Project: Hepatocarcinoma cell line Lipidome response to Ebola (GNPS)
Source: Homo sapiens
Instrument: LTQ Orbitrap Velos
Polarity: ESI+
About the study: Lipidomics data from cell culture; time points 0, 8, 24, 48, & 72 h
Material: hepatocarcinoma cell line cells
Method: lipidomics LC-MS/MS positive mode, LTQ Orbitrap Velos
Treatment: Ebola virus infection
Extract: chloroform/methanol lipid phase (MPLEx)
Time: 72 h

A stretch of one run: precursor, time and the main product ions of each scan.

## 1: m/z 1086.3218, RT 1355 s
264.9898   53
267.0566   71
269.0567   56
281.0417   234
299.1583   73
325.1619   63
341.0911   180
355.1080   999
371.1704   158
429.0969   699
445.1476   193
503.1456   647
577.0967   211
725.2872   50
799.3696   101
1036.4659   317
1037.3381   870
1051.3264   329

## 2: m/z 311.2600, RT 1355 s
83.1135   91
95.0998   138
111.1040   147
121.0799   265
123.1061   173
125.1505   94
135.1230   222
139.1511   71
149.1247   123
155.1367   78
163.1367   74
173.1732   27
177.1738   34
219.2139   867
237.2659   999
251.0940   27
255.2869   38
293.2845   101

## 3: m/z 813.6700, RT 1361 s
184.0466   999
185.0737   177
186.0921   24
753.7316   57
754.7548   21
794.7742   169
795.7786   72

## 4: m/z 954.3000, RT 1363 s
163.0610   39
207.0685   22
223.0641   56
237.0797   999
238.0803   263
239.0764   174
311.0983   48
312.0991   23

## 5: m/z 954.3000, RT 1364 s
237.1002   110
238.0925   37
239.1517   27
683.3350   37
904.4818   332
905.4003   999

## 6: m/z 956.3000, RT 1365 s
149.0452   20
163.0606   46
207.0679   21
223.0637   63
225.0609   24
237.0797   999
238.0803   416
239.0765   463
240.0775   92
241.0733   32
311.0977   33
312.0986   31
313.0957   32

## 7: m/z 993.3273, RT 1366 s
683.2535   24
697.3126   23
743.2966   50
771.1257   31
817.2437   69
831.1642   212
836.7008   20
863.7291   21
905.1929   999
933.0062   28
933.8699   32
975.5601   82

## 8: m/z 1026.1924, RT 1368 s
832.1870   26
905.3279   53
906.2192   230
992.8091   22
994.1722   999
1010.1932   169

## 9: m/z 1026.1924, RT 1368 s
147.0662   124
149.0450   710
221.0846   422
225.0431   136
239.0953   139
281.0515   148
299.0614   153
344.9775   128
359.0293   119
400.9841   295
460.9527   251
534.9709   348
594.9376   487
608.9887   127
654.9044   314
668.9565   177
728.9236   999
742.9742   233

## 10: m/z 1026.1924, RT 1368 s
817.1548   20
831.1725   24
905.1155   278
993.1013   999
993.7122   27
1009.1599   192

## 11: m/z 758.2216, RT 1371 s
147.0661   132
149.0453   646
167.0558   107
207.0329   72
221.0850   499
225.0436   325
239.0956   176
281.0518   999
285.0103   153
299.0625   821
326.9668   107
341.0186   703
344.9774   174
355.0710   499
359.0294   611
415.0377   622
429.0894   175
475.0042   76

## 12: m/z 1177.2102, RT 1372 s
877.9460   48
879.0783   62
952.1518   66
953.0953   182
967.1456   320
1039.1995   44
1040.4191   205
1041.2283   999
1054.3134   148
1055.1371   274
1071.3046   114
1128.7653   284
1129.3955   488
1142.6879   166
1143.3446   979
1145.1483   388
1159.8232   54
1161.2783   286

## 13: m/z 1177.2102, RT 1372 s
818.3850   41
878.2937   82
951.2724   75
952.1305   252
965.2247   52
966.1836   245
1039.3763   198
1040.2294   837
1053.4432   67
1054.2123   119
1070.2609   64
1128.1947   999
1129.0670   69
1141.6649   313
1142.3892   939
1144.2991   147
1159.6284   86
1160.3474   166

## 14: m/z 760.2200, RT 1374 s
149.0451   953
221.0849   548
225.0436   368
281.0516   999
282.0520   358
283.0487   405
299.0622   759
300.0625   311
301.0594   366
341.0182   516
342.0188   288
343.0161   370
355.0707   329
357.0678   283
359.0293   451
361.0266   349
415.0374   336
417.0353   424

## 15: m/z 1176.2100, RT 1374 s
817.2138   42
877.0829   64
891.1473   39
905.3253   35
951.1432   198
965.2219   235
1038.4218   73
1039.2297   767
1053.1637   201
1055.1710   27
1069.2394   111
1125.8381   27
1127.2313   627
1141.2345   999
1142.4753   30
1143.3141   116
1157.9667   30
1159.2281   131

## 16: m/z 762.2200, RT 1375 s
149.0451   822
151.0416   232
184.0737   999
221.0847   393
223.0809   247
225.0438   244
281.0516   539
282.0520   347
283.0487   617
299.0622   375
300.0627   292
301.0598   478
342.0189   218
343.0159   437
357.0686   292
361.0272   364
417.0359   380
638.5837   218

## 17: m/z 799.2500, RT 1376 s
184.0673   999
657.6333   355
658.6298   126
739.6385   44
781.6868   165

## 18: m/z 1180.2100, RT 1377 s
759.4630   54
821.1503   65
832.8074   57
893.2368   53
923.7991   45
969.2559   143
1041.9261   59
1043.2473   679
1057.2953   92
1073.4069   97
1120.2654   42
1121.0619   61
1131.2056   558
1145.2911   999
1146.0588   71
1147.3098   149
1162.2684   89
1163.2179   161

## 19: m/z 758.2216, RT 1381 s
147.0659   149
149.0452   669
167.0556   112
207.0325   75
221.0848   549
225.0434   338
239.0954   184
281.0516   999
285.0104   137
299.0623   852
326.9664   111
341.0183   716
344.9773   213
355.0708   484
359.0293   635
415.0374   610
429.0892   172
475.0042   82

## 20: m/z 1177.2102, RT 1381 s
874.5386   54
953.0995   100
967.2195   170
1040.3591   128
1041.1665   631
1053.3799   59
1055.3236   216
1071.0963   261
1118.9928   68
1128.6106   271
1129.2440   488
1133.9517   72
1142.7640   556
1143.4283   999
1144.7610   194
1145.4135   161
1159.9456   212
1161.1876   834

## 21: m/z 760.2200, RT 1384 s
149.0451   227
184.0737   999
221.0850   133
225.0435   99
281.0516   207
282.0524   86
283.0487   93
299.0622   197
300.0620   70
301.0595   102
341.0185   108
343.0165   92
355.0707   84
357.0677   65
359.0292   117
361.0261   89
415.0373   89
417.0363   126

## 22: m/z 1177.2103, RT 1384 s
832.2344   67
966.2322   114
1039.2448   140
1040.3555   511
1054.3512   177
1070.3555   190
1089.3137   110
1093.1078   69
1099.8331   64
1116.8973   151
1118.0638   157
1119.1442   69
1127.6710   130
1128.4669   235
1142.3434   519
1144.5154   117
1159.0709   172
1160.2446   999

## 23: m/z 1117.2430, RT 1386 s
613.6963   61
631.7847   157
819.2465   61
893.2551   49
906.2534   49
907.1683   264
955.9037   67
981.2574   280
993.3337   71
994.6458   343
995.2922   999
1010.7089   270
1011.3902   641
1069.2867   550
1083.4008   357
1085.2715   201
1100.0607   95
1101.1787   448

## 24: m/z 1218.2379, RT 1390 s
807.2223   373
821.9154   511
825.2208   315
862.7407   311
879.5886   431
923.3893   344
948.8820   419
1062.5989   322
1131.1530   764
1131.9261   415
1134.7098   399
1147.9076   548
1156.2697   313
1159.0786   999
1161.1906   789
1162.0114   380
1201.1023   926
1201.9344   340

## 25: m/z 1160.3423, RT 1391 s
281.1392   175
325.3621   128
356.0988   123
429.1768   397
430.0774   235
764.6332   122
824.5375   246
861.4009   118
984.7870   123
996.8819   148
998.9863   113
999.8151   135
1024.5392   117
1101.0312   245
1102.6864   201
1112.2866   999
1126.4861   216
1152.0337   145

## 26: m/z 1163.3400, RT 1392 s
372.1722   294
509.2255   262
659.6569   270
758.2739   371
795.6961   273
858.5157   321
878.7250   441
916.6060   334
923.5466   288
1060.4438   361
1072.0900   294
1104.7488   264
1113.2439   736
1114.3134   999
1127.9366   428
1128.5883   467
1145.0455   353
1145.9358   530

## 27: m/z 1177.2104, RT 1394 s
746.1246   368
799.5721   318
806.5579   364
839.6970   282
864.7131   405
919.4431   692
963.7968   808
993.7073   659
997.9510   482
1064.8663   316
1090.1206   500
1092.9349   897
1104.1362   356
1118.0138   999
1119.2318   509
1143.0813   352
1160.3195   696
1160.9465   695

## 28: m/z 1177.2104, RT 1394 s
395.1371   339
397.1117   270
453.0820   459
524.3602   241
561.6511   489
827.9576   279
903.6641   248
976.5939   521
986.7748   270
998.0288   266
1025.2247   252
1089.0272   818
1092.8721   337
1106.2104   228
1132.9957   473
1134.0942   377
1159.2063   999
1160.0525   596

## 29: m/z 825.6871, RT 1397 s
184.0419   999
184.9673   27
630.6490   38
641.6417   24
684.6671   112
764.6786   64
765.6714   621
766.6519   432
795.4857   77
796.4080   243
807.7249   172

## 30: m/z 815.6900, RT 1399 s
184.0215   999
185.0662   248
186.0637   87
797.8124   246

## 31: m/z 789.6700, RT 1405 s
184.0316   999
185.0346   159
770.7432   174
771.7214   66

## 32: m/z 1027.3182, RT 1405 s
163.0604   36
207.0697   28
223.0639   63
225.0446   21
237.0795   999
238.0801   227
239.0760   165
311.0982   54
312.0993   22

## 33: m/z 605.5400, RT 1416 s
135.1517   136
149.1787   113
247.2820   271
248.2881   248
265.3074   999
266.2977   900
321.3540   157
322.3357   210
339.3727   352
340.3585   409
347.3882   77
348.3690   135
368.3796   110
530.6330   357
531.6802   76
548.6432   129
586.7111   373
587.6717   147

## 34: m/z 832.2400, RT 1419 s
147.0659   60
149.0451   297
167.0557   45
221.0848   446
225.0434   182
239.0954   152
266.9995   87
281.0516   445
285.0101   209
299.0623   358
326.9669   47
341.0183   223
344.9774   92
355.0707   999
359.0290   211
400.9855   117
415.0374   231
429.0896   55

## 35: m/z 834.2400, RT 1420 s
149.0451   526
221.0848   694
222.0849   155
225.0433   263
239.0954   239
281.0517   535
282.0522   165
283.0490   219
285.0100   270
299.0624   424
301.0596   157
341.0182   231
355.0707   999
356.0711   443
357.0684   725
359.0290   220
415.0372   191
417.0361   198

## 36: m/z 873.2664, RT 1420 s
120.9663   297
146.9817   249
164.0086   504
184.0735   354
185.0766   134
186.0770   86
341.7376   73
423.3828   96
467.4090   70
521.0587   75
689.5742   210
690.5530   79
709.6107   218
710.6078   106
731.5966   999
732.6003   592
813.5765   252
814.5703   80

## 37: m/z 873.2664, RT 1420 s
687.7511   169
688.7028   70
689.7278   201
690.6937   195
731.7303   795
732.7921   364
743.5999   33
749.7991   71
785.9324   33
813.7385   999
814.7994   486
829.7219   736
830.7884   356
838.0143   48
838.7873   35
855.0807   73
855.8621   96
856.7049   33

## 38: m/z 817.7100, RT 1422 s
184.1090   999
185.0611   264
186.0595   89
799.7747   139

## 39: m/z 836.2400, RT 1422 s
281.0076   56
282.1004   38
283.0884   77
355.0857   193
356.0818   193
357.0698   354
358.0800   143
359.1219   120
430.1946   31
431.1448   54
505.1728   66
507.1505   38
652.6881   44
776.6826   999
777.6844   467
806.1957   139
806.8025   63
819.3819   35

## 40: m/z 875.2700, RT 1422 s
184.1180   369
427.2711   187
689.7012   488
691.7846   999
692.8355   208
716.0994   418
733.8835   242
734.8070   169
772.7032   227
815.7812   759
816.9086   849
823.7383   319
831.7271   356
837.9675   633
845.0863   276
845.7733   534
857.1957   361
858.3751   202

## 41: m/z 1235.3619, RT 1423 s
341.0809   134
356.0888   194
357.1369   128
361.0047   190
429.2608   258
503.2039   289
812.7518   183
827.9641   490
828.7533   493
829.3672   125
835.1342   279
836.8995   150
841.6396   223
920.1727   152
927.3812   229
1186.0889   340
1187.4083   999
1201.3054   125

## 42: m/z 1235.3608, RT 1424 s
429.1100   110
504.2871   127
797.9507   83
815.7338   114
822.4340   169
827.2062   317
828.1099   999
834.7576   84
835.5174   212
841.5106   89
919.1861   356
920.0159   90
920.6238   91
926.2756   86
1185.3551   145
1186.3580   280
1206.1260   99
1217.1272   111

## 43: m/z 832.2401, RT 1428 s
147.0661   60
149.0453   313
184.0739   491
185.0776   63
221.0849   462
225.0435   196
239.0957   169
266.9996   98
281.0518   438
285.0105   236
299.0626   367
341.0188   252
344.9783   87
355.0710   999
359.0293   204
400.9861   112
415.0377   252
429.0885   51

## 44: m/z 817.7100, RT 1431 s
184.0628   999
185.0621   256
186.0570   81
798.7778   22
799.8276   133

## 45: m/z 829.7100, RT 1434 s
184.0446   999
185.0441   236
186.0451   70
619.6543   34
769.7198   75
770.6967   100
799.4413   329
800.3780   100
810.8446   30
811.7659   280

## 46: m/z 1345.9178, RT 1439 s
547.5695   999
627.4249   132
674.6849   107
768.5000   140
798.4431   158
823.5173   441
824.5378   159
828.8475   110
847.5833   156
852.7108   125
959.7550   139
1048.6110   112
1157.2209   103
1167.8016   117
1285.6738   130
1286.9475   124
1314.6089   181
1327.7898   318

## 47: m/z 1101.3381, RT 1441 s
163.0606   65
207.0699   30
223.0643   95
224.0644   22
225.0460   27
237.0797   999
238.0804   352
239.0765   219
240.0786   37
281.0514   25
311.0991   38
312.0994   29

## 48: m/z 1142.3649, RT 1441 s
789.5480   251
792.0423   224
820.9312   333
822.7646   242
823.8494   399
854.7673   194
859.6121   222
863.2678   201
882.7147   293
913.5846   225
944.1659   239
967.4037   479
1083.7587   207
1085.1488   392
1093.9911   244
1125.1277   271
1125.9175   999
1134.9324   333

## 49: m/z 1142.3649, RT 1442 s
781.5900   290
789.5948   195
813.8163   226
823.7617   228
939.7668   228
959.8494   294
961.3032   386
1008.0445   252
1015.9295   252
1054.3322   518
1082.9529   999
1083.8809   353
1099.8627   243
1107.1084   244
1114.0815   181
1124.1500   544
1125.0154   272
1127.8718   206

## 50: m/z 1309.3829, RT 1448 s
355.0301   330
356.2195   206
360.0182   145
429.1140   394
431.0229   160
447.5092   152
838.8881   187
1023.0401   236
1087.1252   161
1132.8008   146
1222.0632   736
1225.0525   208
1259.1815   140
1260.5428   999
1261.5245   358
1274.2007   138
1275.1028   308
1292.2299   262

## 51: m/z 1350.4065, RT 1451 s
589.3311   620
654.2888   691
756.8446   667
778.7205   563
837.9300   870
839.0735   596
855.2643   911
951.7711   541
1087.2065   636
1166.1096   690
1201.4901   562
1214.3970   806
1263.6925   784
1289.3940   865
1293.1461   999
1314.2954   592
1320.3691   966
1334.0696   800

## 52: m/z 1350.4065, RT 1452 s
534.0984   332
594.3553   318
835.5135   282
837.8815   326
902.0574   343
1033.9927   299
1174.4086   385
1206.8458   503
1261.8099   475
1262.4319   305
1265.5245   571
1276.3832   610
1290.3875   757
1291.2319   672
1292.7919   404
1302.5298   316
1332.3578   999
1333.8978   716

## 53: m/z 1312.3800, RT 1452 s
355.2006   636
431.3509   812
767.2988   320
815.4483   999
824.8774   304
867.5457   292
950.5532   531
1176.5582   330
1189.5619   314
1218.7640   369
1224.2064   959
1246.1207   431
1255.9535   308
1261.9672   409
1262.7209   304
1263.5663   792
1269.1573   297
1294.0573   315

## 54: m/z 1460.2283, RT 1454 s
837.8097   552
869.6038   607
870.6616   781
894.7451   727
895.6627   683
1079.4374   432
1151.1034   486
1161.1965   657
1179.8562   447
1206.8767   535
1324.2499   999
1324.9313   429
1338.5739   599
1370.7931   654
1412.3704   756
1426.2772   438
1428.4817   490
1443.3080   466

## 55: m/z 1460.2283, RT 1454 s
534.2424   239
837.4642   411
843.4459   266
845.5212   265
867.5713   648
868.5750   999
869.5527   745
895.4722   350
962.8586   234
1071.9619   323
1161.4509   196
1179.8188   210
1205.7151   381
1249.5199   254
1323.2495   163
1336.9430   297
1442.4224   172
1451.2620   203

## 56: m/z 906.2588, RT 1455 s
147.0660   88
149.0452   440
167.0558   61
207.0329   98
221.0849   665
225.0435   387
239.0955   248
266.9995   114
281.0517   470
285.0103   291
299.0624   403
341.0185   711
344.9774   75
355.0709   999
359.0292   662
400.9857   185
415.0378   185
429.0894   322

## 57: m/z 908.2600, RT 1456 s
149.0451   696
221.0847   897
222.0847   216
225.0433   548
239.0953   313
281.0514   578
285.0096   330
299.0620   428
341.0181   674
342.0187   334
343.0168   374
355.0706   999
356.0711   441
357.0681   546
359.0289   699
360.0288   350
361.0264   319
429.0897   220

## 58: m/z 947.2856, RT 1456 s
478.4920   294
573.3645   153
583.5814   142
645.7658   185
690.6431   208
761.7379   348
779.3369   186
812.3218   152
861.9856   154
863.9357   169
864.8007   999
883.8419   289
886.8566   306
887.7209   297
905.4217   241
910.7509   205
928.9368   726
929.9268   375

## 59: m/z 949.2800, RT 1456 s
347.1048   41
491.4296   35
518.5291   50
546.5059   47
631.5403   49
763.9290   59
764.8644   45
845.4631   47
861.2701   37
863.8232   999
864.8502   470
866.6853   86
889.7946   136
890.7808   47
912.7933   38
914.1143   92
930.8224   105
931.9318   146

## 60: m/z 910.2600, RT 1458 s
149.0452   864
221.0847   955
223.0810   424
225.0436   494
239.0952   338
281.0516   413
283.0489   491
299.0623   404
341.0178   536
342.0183   466
343.0162   729
355.0711   621
356.0719   589
357.0679   999
358.0675   356
359.0312   600
360.0294   477
361.0270   619

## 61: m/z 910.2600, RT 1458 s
269.1339   73
281.1703   79
341.0656   146
342.0814   78
343.0732   210
344.1125   70
355.1082   356
356.1295   270
357.1236   511
358.1777   196
359.1365   130
429.1588   435
430.1738   489
431.1213   999
432.1474   494
433.1268   387
506.2866   59
893.1559   156

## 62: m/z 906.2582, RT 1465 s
147.0659   103
149.0451   569
184.0736   182
207.0324   79
221.0848   791
225.0436   474
239.0954   262
266.9996   139
281.0515   482
285.0101   316
299.0627   456
341.0184   783
344.9769   93
355.0709   999
359.0293   736
400.9854   253
415.0380   191
429.0893   280

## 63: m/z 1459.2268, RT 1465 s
1007.0664   147
1073.2264   243
1161.1803   203
1175.2751   244
1224.5088   235
1235.2203   412
1249.2048   286
1282.0500   210
1323.0438   681
1335.4321   286
1337.0902   999
1339.1609   160
1411.3649   463
1416.1868   168
1424.1447   252
1425.3156   494
1427.1509   345
1442.5647   276

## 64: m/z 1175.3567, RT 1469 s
130.8872   40
223.0626   82
225.0452   41
237.0796   999
238.0793   154
239.0762   159
283.8718   42
499.9679   48
547.0950   40
654.9603   49
690.7997   51
753.5244   51
768.9390   46

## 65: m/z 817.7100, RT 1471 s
184.0233   999
185.0297   256
186.0836   74
799.6696   236
817.7166   58

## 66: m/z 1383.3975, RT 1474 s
345.0898   102
355.0798   271
357.2173   93
429.2414   442
504.3024   107
535.5590   87
547.5980   127
575.8485   148
577.1346   125
809.6572   323
821.6145   281
837.5696   443
849.7480   459
850.4520   128
1334.0039   160
1335.1965   999
1348.4661   108
1349.5597   315

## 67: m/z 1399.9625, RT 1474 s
547.5479   265
548.5341   451
549.6133   268
575.6658   150
576.6341   370
821.5802   179
822.6666   682
823.6021   848
824.5758   522
825.6565   176
849.6279   323
850.6857   676
851.6147   999
852.6614   559
1188.0216   213
1276.3613   268
1277.3928   135
1291.9701   189

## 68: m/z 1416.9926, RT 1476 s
593.3881   386
803.0803   346
823.7651   860
840.7556   476
869.7087   862
870.9999   341
1135.1254   433
1135.8845   344
1230.8979   480
1244.6844   449
1371.6189   557
1382.0706   398
1395.3601   389
1396.2416   999
1397.1782   461
1399.2775   322
1403.8151   479
1408.2753   342

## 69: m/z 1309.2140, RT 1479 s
1013.0396   24
1027.0822   55
1099.3662   21
1100.2350   31
1101.1860   202
1114.3126   43
1115.2050   83
1187.3861   49
1188.3447   104
1189.1940   642
1203.2407   56
1276.5405   221
1277.2738   999
1292.6998   140
1293.3932   297

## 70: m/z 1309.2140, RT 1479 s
1026.2629   51
1099.1885   28
1100.1746   197
1113.6327   27
1114.4281   60
1187.4601   143
1188.3118   594
1202.3287   44
1275.5779   253
1276.3242   999
1277.1725   22
1291.5350   80
1292.3215   313

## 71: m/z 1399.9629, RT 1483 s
575.6042   282
807.4808   305
819.5649   273
822.6364   255
823.5889   496
824.6195   254
850.6167   330
851.6230   379
852.6704   255
1174.4160   434
1188.2010   490
1189.2527   354
1263.2725   356
1276.3116   999
1277.3162   671
1292.5099   306
1293.3541   277
1382.2201   300

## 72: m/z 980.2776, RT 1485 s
147.0659   137
149.0451   727
207.0324   128
221.0847   900
225.0434   571
239.0952   327
266.9997   133
281.0515   999
285.0101   322
299.0623   757
326.9665   117
341.0183   828
344.9769   175
355.0707   943
359.0291   801
400.9857   176
415.0373   479
429.0891   233

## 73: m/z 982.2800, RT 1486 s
149.0449   967
221.0846   910
225.0432   600
239.0954   352
281.0515   999
282.0519   306
283.0496   276
285.0090   326
299.0623   760
300.0623   321
341.0176   802
342.0179   340
343.0172   317
355.0706   755
356.0724   363
357.0687   344
359.0288   742
360.0280   304

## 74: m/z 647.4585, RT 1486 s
147.1172   17
189.1642   16
291.1149   15
347.1779   77
348.1812   11
385.2303   23
403.2408   20
441.2928   178
442.2960   37
479.2723   6
591.3972   45
592.4011   14
647.4599   999
